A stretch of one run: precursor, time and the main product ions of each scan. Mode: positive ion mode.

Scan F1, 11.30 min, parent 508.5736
'264.2668': 100
'508.5800': 77
'236.2360': 66
'492.4762': 39
'254.2497': 25
'381.3292': 23
'282.2776': 21
'80.9538': 19
'217.9310': 19
'265.2658': 18
'302.9973': 18
'184.8916': 17
'142.9434': 16
'245.1085': 16
'271.2701': 16
'204.0622': 16
'218.9133': 16
'282.3117': 16
'258.9456': 15
'349.1621': 15
'127.1513': 15
'160.9962': 15
'425.0450': 15
'474.4780': 14
'208.8856': 14
'270.2299': 14
'469.3658': 14
'177.1197': 14
'148.9371': 13
'255.2482': 13
'348.2787': 13
'146.9135': 13
'158.9680': 13
'187.0142': 13
'71.0665': 13
'373.1901': 13

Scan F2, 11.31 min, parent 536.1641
'299.0623': 100
'282.2769': 33
'216.9223': 27
'503.1078': 26
'344.9810': 21
'504.1105': 21
'147.0636': 21
'281.0503': 20
'360.0310': 19
'225.0507': 18
'299.3017': 18
'415.0324': 18
'533.4749': 17
'205.7629': 15
'520.4758': 15
'97.8768': 14
'298.9815': 14
'299.1844': 14
'135.0115': 14
'480.6905': 14
'223.0597': 14
'238.7793': 14
'416.0412': 14
'300.0694': 13
'217.0574': 13
'343.0134': 13
'505.0945': 12
'147.8499': 12
'212.0377': 12
'250.1512': 12
'276.8846': 12
'534.5930': 12
'162.0468': 12
'294.2467': 12
'495.5391': 12
'282.8306': 11

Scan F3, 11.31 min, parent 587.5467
'587.5485': 100
'459.3415': 16
'548.6243': 16
'176.0639': 15
'216.9228': 15
'222.9574': 15
'455.0103': 14
'101.0647': 14
'379.3638': 14
'532.4716': 14
'480.8823': 13
'163.0001': 13
'226.9542': 13
'528.3466': 13
'265.0818': 12
'585.4811': 12
'279.2581': 12
'260.9906': 11
'440.8033': 11
'158.9629': 11
'198.8612': 11
'167.0065': 11
'201.0453': 11
'357.7693': 11
'135.0040': 10
'195.9593': 10
'386.9319': 10
'539.5407': 10
'334.1678': 10
'191.1032': 10
'216.1213': 10
'262.2156': 10
'263.9826': 10
'254.2932': 9
'369.1116': 9
'449.3502': 9

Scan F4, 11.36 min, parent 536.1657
'299.0625': 100
'262.2524': 91
'415.0393': 57
'300.0623': 50
'167.0518': 39
'282.2770': 37
'149.0425': 36
'518.4976': 32
'150.0415': 31
'280.2599': 30
'299.3104': 28
'301.0581': 27
'344.9732': 24
'326.9671': 23
'281.0533': 22
'300.3047': 21
'503.1138': 20
'519.1356': 20
'504.1001': 20
'416.0388': 19
'216.9233': 19
'250.2539': 17
'221.0832': 17
'283.0498': 17
'359.0244': 16
'505.0964': 16
'281.2959': 14
'147.0133': 14
'271.7321': 14
'297.0741': 13
'533.5180': 13
'168.9595': 13
'239.1196': 13
'107.9695': 12
'240.0981': 12
'251.2551': 12

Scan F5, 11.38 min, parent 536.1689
'262.2520': 100
'299.0623': 40
'299.3051': 25
'280.2643': 20
'281.0527': 19
'216.9224': 18
'415.0335': 15
'503.1028': 14
'263.2554': 13
'344.9827': 13
'282.0523': 13
'300.0671': 12
'300.3099': 12
'417.0523': 12
'147.0679': 12
'250.2508': 11
'226.9509': 10
'223.0641': 10
'150.0675': 10
'357.3447': 9
'262.0387': 9
'371.1286': 9
'396.0414': 9
'135.0013': 8
'257.2819': 8
'85.0997': 8
'301.0511': 8
'221.0826': 8
'214.9453': 8
'226.0462': 8
'270.9854': 8
'425.9393': 8
'329.0277': 8
'489.4866': 8
'420.9760': 7
'478.2531': 7

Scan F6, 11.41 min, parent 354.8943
'90.9759': 100
'284.2928': 78
'116.1067': 66
'216.9223': 64
'112.1252': 62
'298.1222': 57
'171.0846': 51
'254.1279': 51
'270.2034': 50
'124.0898': 50
'314.1658': 50
'327.8596': 48
'218.9207': 47
'256.1537': 47
'339.3435': 47
'80.9447': 46
'147.9705': 46
'296.2922': 45
'253.1718': 45
'102.0943': 44
'129.0771': 43
'189.1157': 43
'263.0462': 42
'297.1894': 42
'285.3563': 40
'271.1649': 39
'285.1616': 38
'163.0026': 37
'226.9565': 37
'250.1413': 37
'213.1387': 36
'296.1516': 36
'188.1219': 36
'254.2927': 36
'229.1315': 35
'285.2925': 35

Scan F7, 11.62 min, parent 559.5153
'559.5156': 100
'493.9427': 17
'389.1443': 16
'134.0247': 15
'381.1584': 14
'158.9671': 13
'275.0352': 13
'341.9085': 13
'256.8195': 13
'351.2864': 13
'162.0624': 13
'337.2636': 13
'238.9236': 13
'204.9794': 12
'171.0303': 12
'147.0195': 12
'130.0933': 12
'146.0570': 11
'216.9198': 11
'270.9690': 11
'282.3459': 11
'201.0480': 11
'176.0265': 11
'556.2961': 11
'148.0118': 11
'373.2285': 11
'135.0045': 10
'162.9950': 10
'233.0331': 10
'252.0127': 10
'257.9038': 10
'255.2291': 10
'255.9283': 10
'200.9522': 10
'231.0657': 10
'203.8965': 9

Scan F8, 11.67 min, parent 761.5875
'184.0734': 100
'216.9208': 20
'556.1555': 15
'312.0031': 14
'146.9782': 14
'226.9825': 14
'578.2928': 14
'367.9895': 13
'303.1307': 13
'163.0534': 12
'285.1319': 12
'496.9117': 12
'177.0672': 12
'370.7823': 12
'162.0497': 11
'226.9491': 11
'621.8690': 11
'231.0829': 11
'284.9439': 11
'239.0496': 11
'369.7840': 11
'443.8091': 11
'200.9494': 11
'147.0123': 10
'427.8488': 10
'370.8130': 10
'406.9869': 10
'435.1577': 10
'437.1754': 10
'102.0664': 10
'218.9238': 10
'233.0301': 10
'473.2058': 10
'191.0125': 10
'240.2344': 10
'377.9324': 10

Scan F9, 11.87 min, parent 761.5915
'184.0738': 100
'226.9616': 20
'210.1517': 16
'185.0733': 15
'637.4773': 13
'133.0874': 12
'264.2701': 12
'574.2273': 12
'86.1039': 10
'344.9775': 10
'333.2527': 10
'345.1991': 10
'512.8486': 10
'603.4966': 10
'619.4624': 10
'187.9888': 10
'251.2025': 10
'332.2192': 10
'477.0061': 10
'157.1189': 9
'164.0067': 9
'240.1575': 9
'233.1698': 9
'279.1884': 9
'146.9786': 8
'507.4428': 8
'548.3264': 8
'148.0361': 8
'280.8349': 8
'496.3228': 8
'621.4777': 8
'757.5133': 8
'758.6627': 7
'242.8451': 7
'307.1904': 7
'414.9501': 7

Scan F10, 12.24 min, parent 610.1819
'355.0680': 100
'356.0690': 45
'285.0103': 44
'418.9918': 44
'167.0553': 33
'239.0950': 33
'149.0455': 31
'221.0838': 27
'357.0654': 25
'299.0607': 21
'358.0627': 20
'373.0801': 19
'400.9836': 18
'401.9807': 17
'300.0619': 15
'266.9954': 15
'240.0893': 15
'147.0641': 14
'268.9665': 13
'281.0544': 13
'223.0716': 12
'190.0184': 12
'294.7741': 11
'119.9983': 11
'225.0422': 11
'252.8707': 10
'401.2069': 10
'415.0420': 9
'337.1563': 9
'355.9914': 9
'271.9373': 9
'284.2955': 9
'346.9799': 9
'254.9868': 9
'277.2274': 9
'338.1096': 9

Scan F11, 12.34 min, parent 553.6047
'508.5457': 100
'509.5522': 45
'282.2705': 29
'550.6196': 27
'551.6312': 23
'163.0238': 20
'489.3185': 19
'359.8774': 18
'282.3139': 18
'354.9205': 17
'206.8933': 16
'248.2491': 16
'80.9501': 16
'222.0171': 16
'254.2453': 16
'216.9267': 16
'365.1498': 16
'534.5784': 16
'191.0715': 15
'226.9531': 15
'190.0190': 15
'344.2241': 15
'82.9520': 15
'233.0328': 15
'361.2325': 14
'176.0562': 14
'225.9232': 14
'227.9056': 13
'424.4545': 13
'147.0242': 13
'227.0301': 12
'233.9107': 12
'299.3008': 12
'372.9171': 12
'494.5697': 12
'296.2957': 11

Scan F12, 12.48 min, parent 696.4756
'560.4990': 100
'561.5005': 24
'422.1844': 10
'226.9552': 10
'301.0055': 9
'202.9549': 9
'208.8967': 9
'277.9324': 9
'303.2272': 9
'494.5696': 9
'523.5633': 8
'260.9966': 8
'431.1151': 8
'244.9153': 8
'693.4992': 8
'511.0710': 8
'203.0625': 8
'288.1605': 7
'659.0928': 7
'227.9536': 7
'218.9194': 7
'215.0876': 7
'556.5345': 7
'560.5796': 7
'693.3893': 7
'562.5012': 7
'218.9414': 7
'340.0030': 7
'562.6006': 7
'298.9741': 6
'352.8002': 6
'405.9443': 6
'474.8498': 6
'563.8508': 6
'589.0593': 6
'282.2754': 6

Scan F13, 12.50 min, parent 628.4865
'560.5010': 100
'561.5015': 50
'562.5091': 31
'233.0264': 15
'163.0200': 13
'560.5751': 13
'626.5110': 13
'190.9241': 12
'123.0930': 12
'446.1646': 11
'334.9012': 11
'226.9498': 11
'200.9912': 11
'90.9750': 11
'200.9509': 11
'264.2693': 10
'387.1928': 10
'560.4378': 9
'87.9730': 9
'263.9689': 9
'276.8772': 9
'262.2116': 9
'323.1467': 9
'160.0337': 9
'317.8796': 9
'565.3664': 9
'417.2440': 8
'218.0097': 8
'586.5188': 8
'354.9051': 8
'562.3737': 8
'160.0890': 8
'379.8778': 8
'453.7378': 8
'564.4545': 8
'501.0757': 7

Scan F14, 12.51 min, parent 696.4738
'560.4991': 100
'561.5063': 32
'216.9237': 16
'227.9563': 8
'234.0320': 8
'352.7849': 8
'562.5212': 8
'218.9235': 8
'147.0140': 8
'229.9596': 7
'635.3791': 7
'316.9304': 7
'518.0915': 7
'474.8450': 7
'422.9563': 7
'425.9665': 7
'459.2805': 7
'133.0802': 7
'233.0204': 7
'339.2846': 7
'391.9876': 7
'561.4030': 7
'342.3931': 6
'412.9953': 6
'453.1621': 6
'561.5631': 6
'158.9659': 6
'162.0493': 6
'217.9217': 6
'311.2864': 6
'561.2852': 6
'638.1883': 6
'135.0065': 6
'190.0242': 6
'270.9702': 6
'337.1058': 6

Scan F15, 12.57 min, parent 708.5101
'663.4532': 100
'551.3259': 70
'495.2671': 57
'607.3935': 51
'664.4525': 44
'552.3289': 44
'608.3901': 39
'496.2668': 22
'637.9781': 16
'313.2751': 16
'289.1636': 16
'104.0094': 15
'369.8905': 15
'230.9980': 15
'274.1060': 15
'226.9465': 15
'607.4756': 15
'190.0190': 14
'460.9740': 14
'337.0916': 14
'666.4703': 14
'203.1220': 14
'303.9651': 14
'643.5587': 14
'255.0542': 13
'439.2227': 13
'162.9966': 13
'204.0580': 13
'425.8358': 13
'551.3926': 13
'665.4928': 13
'637.9028': 13
'687.4348': 13
'90.9740': 12
'189.0228': 12
'497.2656': 12

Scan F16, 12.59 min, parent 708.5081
'607.3878': 100
'551.3262': 85
'495.2643': 75
'663.4515': 74
'608.3942': 66
'496.2690': 41
'664.4543': 35
'552.3270': 33
'609.3954': 19
'439.2002': 15
'216.9229': 15
'553.3268': 12
'708.5107': 11
'174.0283': 10
'140.0722': 10
'665.4523': 9
'301.9956': 9
'202.2217': 9
'215.9102': 9
'365.1756': 9
'494.9269': 9
'497.4287': 9
'507.7679': 8
'243.0456': 8
'326.2916': 8
'370.0887': 8
'158.9616': 8
'243.1262': 8
'231.0671': 8
'308.2563': 8
'321.9291': 8
'336.8027': 8
'361.9727': 8
'648.3318': 8
'289.9411': 7
'373.9997': 7

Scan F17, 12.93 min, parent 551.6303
'551.6294': 100
'282.3139': 49
'288.9640': 37
'464.5187': 35
'494.4942': 35
'508.9383': 34
'509.5543': 33
'270.2850': 32
'342.3087': 32
'104.0114': 32
'168.0379': 32
'216.9190': 31
'549.6152': 31
'162.0471': 30
'482.5304': 30
'508.5345': 30
'90.9739': 29
'336.9162': 29
'338.9443': 28
'177.0642': 28
'282.2786': 28
'295.8885': 28
'147.0192': 27
'220.0634': 27
'252.8808': 27
'176.0657': 26
'182.0265': 26
'254.2873': 25
'415.0949': 25
'494.5737': 25
'356.1384': 24
'495.2990': 24
'273.1489': 24
'438.8262': 24
'311.8813': 23
'350.1093': 23

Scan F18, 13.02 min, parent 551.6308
'551.6281': 100
'158.9666': 75
'288.9380': 63
'218.9206': 47
'283.2589': 41
'210.1144': 38
'357.0143': 37
'267.1348': 36
'269.9886': 36
'299.2981': 36
'226.9468': 35
'198.8653': 34
'133.0921': 33
'190.0233': 33
'241.1105': 33
'206.8964': 33
'531.2985': 33
'212.2319': 32
'273.2484': 31
'282.9044': 31
'308.9387': 30
'363.0720': 30
'374.9939': 30
'287.9892': 30
'298.3531': 30
'409.0353': 30
'509.4154': 30
'264.0700': 29
'337.1071': 29
'465.9266': 29
'276.9444': 29
'481.3275': 29
'299.9726': 28
'257.0780': 27
'293.9947': 27
'431.2071': 27

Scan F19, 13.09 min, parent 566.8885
'226.9528': 100
'310.3145': 35
'282.2749': 26
'158.9616': 24
'283.2723': 23
'231.0621': 22
'255.9159': 17
'91.0558': 15
'233.0486': 15
'309.3266': 15
'312.3688': 15
'273.1958': 14
'90.9780': 14
'162.0524': 14
'228.9547': 14
'96.9254': 14
'263.8665': 14
'278.9893': 13
'213.0116': 13
'254.0558': 13
'299.3119': 13
'520.5896': 13
'312.3020': 13
'327.3333': 13
'281.1517': 13
'212.9565': 12
'265.2731': 12
'280.0661': 12
'295.9202': 12
'429.0261': 12
'452.8296': 12
'523.5556': 12
'299.9622': 12
'300.3169': 11
'139.0747': 11
'171.0097': 11

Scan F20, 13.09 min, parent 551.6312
'218.9189': 100
'551.6345': 84
'135.0070': 52
'216.9271': 42
'327.2202': 42
'107.9634': 41
'377.2569': 41
'546.4897': 40
'439.1733': 38
'348.8061': 38
'548.6018': 37
'226.9464': 37
'296.3462': 37
'158.9616': 36
'483.5499': 35
'104.0097': 34
'162.0482': 34
'280.9184': 33
'239.9359': 33
'132.9890': 31
'176.0663': 31
'311.8876': 30
'333.1042': 30
'492.5482': 30
'208.8944': 30
'278.2759': 30
'508.5451': 29
'224.0899': 28
'105.0116': 27
'253.8752': 27
'413.0898': 26
'174.0988': 26
'340.1836': 25
'481.0833': 25
'150.9284': 24
'154.8736': 24

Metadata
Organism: Homo sapiens
Instrument: maXis
Study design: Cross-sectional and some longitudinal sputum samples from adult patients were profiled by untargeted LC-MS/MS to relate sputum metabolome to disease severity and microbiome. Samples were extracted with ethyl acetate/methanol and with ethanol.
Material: sputum
Method: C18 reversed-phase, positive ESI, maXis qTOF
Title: Cross Sectional CF Sputum Samples
